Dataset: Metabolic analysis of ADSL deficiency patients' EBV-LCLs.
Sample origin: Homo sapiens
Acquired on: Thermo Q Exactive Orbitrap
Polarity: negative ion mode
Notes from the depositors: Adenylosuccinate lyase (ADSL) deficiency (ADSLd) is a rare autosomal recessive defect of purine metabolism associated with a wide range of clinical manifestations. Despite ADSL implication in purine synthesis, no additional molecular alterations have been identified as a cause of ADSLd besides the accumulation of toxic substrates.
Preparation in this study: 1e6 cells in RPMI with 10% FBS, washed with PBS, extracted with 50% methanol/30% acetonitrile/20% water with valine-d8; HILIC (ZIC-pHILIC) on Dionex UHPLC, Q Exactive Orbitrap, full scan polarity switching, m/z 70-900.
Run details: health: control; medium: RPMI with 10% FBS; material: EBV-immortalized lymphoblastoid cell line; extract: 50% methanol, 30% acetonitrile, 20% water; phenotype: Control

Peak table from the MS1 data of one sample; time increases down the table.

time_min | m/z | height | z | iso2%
18.01 | 336.895 | 7.4e5 | - | -
18.01 | 190.944 | 5.7e5 | - | -
18.01 | 147.963 | 4.9e5 | - | -
18.01 | 694.807 | 3.8e5 | - | -
18.01 | 420.878 | 3.6e5 | - | -
18.01 | 480.854 | 3.5e5 | - | -
18.01 | 417.857 | 3.3e5 | - | -
18.01 | 323.906 | 2.8e5 | - | -
18.01 | 166.950 | 2.3e5 | - | -
18.01 | 866.717 | 1.9e5 | - | -
18.01 | 122.962 | 1.6e5 | - | -
18.01 | 142.982 | 1.1e5 | - | -
18.01 | 257.923 | 7.8e4 | - | -
18.03 | 537.833 | 7.8e5 | - | -
18.03 | 526.845 | 7.5e5 | - | -
18.03 | 515.851 | 7.1e5 | - | -
18.03 | 473.860 | 7.0e5 | - | -
18.03 | 269.928 | 6.6e5 | - | -
18.03 | 182.989 | 6.6e5 | - | -
18.03 | 186.972 | 6.5e5 | - | -
18.03 | 495.842 | 5.2e5 | - | -
18.03 | 546.850 | 5.0e5 | - | -
18.03 | 652.817 | 4.9e5 | - | -
18.03 | 314.919 | 4.5e5 | - | -
18.03 | 344.877 | 4.3e5 | - | -
18.03 | 666.282 | 3.9e5 | 2 | -
18.03 | 264.909 | 3.8e5 | - | -
18.03 | 162.951 | 3.7e5 | - | -
18.03 | 381.881 | 3.7e5 | - | -
18.03 | 557.842 | 3.6e5 | - | -
18.03 | 705.799 | 3.5e5 | - | -
18.03 | 504.861 | 3.4e5 | - | -
18.03 | 630.834 | 3.2e5 | - | -
18.03 | 364.874 | 3.0e5 | - | -
18.03 | 641.825 | 2.9e5 | - | -
18.03 | 191.950 | 2.7e5 | - | -
18.03 | 524.869 | 2.7e5 | - | -
18.03 | 115.001 | 1.2e5 | - | -
18.03 | 328.898 | 1.2e5 | - | -
18.03 | 493.869 | 8.4e4 | - | -
18.05 | 738.758 | 9.0e5 | - | -
18.05 | 162.954 | 7.6e5 | - | -
18.05 | 228.922 | 7.3e5 | - | -
18.05 | 295.405 | 6.7e5 | - | -
18.05 | 613.299 | 6.6e5 | - | -
18.05 | 791.742 | 6.3e5 | - | -
18.05 | 621.816 | 5.9e5 | - | -
18.05 | 877.709 | 5.2e5 | - | -
18.05 | 844.726 | 4.7e5 | - | -
18.05 | 560.316 | 4.6e5 | 2 | -
18.05 | 325.904 | 3.3e5 | - | -
18.05 | 294.921 | 3.2e5 | - | -
18.05 | 311.892 | 3.1e5 | - | -
18.05 | 330.881 | 3.0e5 | - | -
18.05 | 237.932 | 2.9e5 | - | -
18.05 | 599.834 | 2.8e5 | - | -
18.05 | 228.897 | 2.6e5 | - | -
18.05 | 450.842 | 2.4e5 | - | -
18.05 | 388.888 | 2.3e5 | - | -
18.05 | 228.947 | 2.2e5 | - | -
18.05 | 199.955 | 1.5e5 | - | -
18.05 | 655.291 | 1.5e5 | - | -
18.05 | 100.220 | 1.3e5 | - | -
18.05 | 800.773 | 1.1e5 | - | -
18.05 | 176.976 | 1.0e5 | - | -
18.05 | 169.968 | 9.5e4 | - | -
18.05 | 424.892 | 8.1e4 | - | -
18.07 | 145.984 | 8.6e5 | - | -
18.07 | 802.745 | 7.5e5 | - | -
18.07 | 771.745 | 7.3e5 | - | -
18.07 | 303.909 | 6.8e5 | - | -
18.07 | 526.827 | 5.8e5 | - | -
18.07 | 696.780 | 4.6e5 | - | -
18.07 | 610.825 | 4.2e5 | - | -
18.07 | 270.929 | 4.0e5 | - | -
18.07 | 99.006 | 3.7e5 | - | -
18.07 | 707.770 | 3.3e5 | - | -
18.07 | 482.872 | 3.2e5 | - | -
18.07 | 100.002 | 2.8e5 | - | -
18.07 | 727.781 | 2.8e5 | - | -
18.07 | 85.986 | 2.7e5 | - | -
18.07 | 739.261 | 2.7e5 | - | -
18.07 | 686.277 | 2.6e5 | - | -
18.07 | 164.978 | 2.5e5 | - | -
18.07 | 290.933 | 2.3e5 | - | -
18.07 | 897.707 | 2.0e5 | - | -
18.07 | 71.983 | 9.4e4 | - | -
18.09 | 601.807 | 8.3e5 | - | -
18.09 | 485.855 | 5.7e5 | - | -
18.09 | 758.754 | 4.9e5 | - | -
18.09 | 674.798 | 4.5e5 | - | -
18.09 | 643.798 | 4.5e5 | - | -
18.09 | 486.855 | 3.9e5 | - | -
18.09 | 749.763 | 3.8e5 | - | -
18.09 | 663.807 | 3.7e5 | - | -
18.09 | 208.954 | 3.4e5 | - | -
18.09 | 82.974 | 3.2e5 | - | -
18.09 | 449.861 | 3.0e5 | - | -
18.09 | 746.748 | 2.9e5 | - | -
18.09 | 864.717 | 2.4e5 | - | -
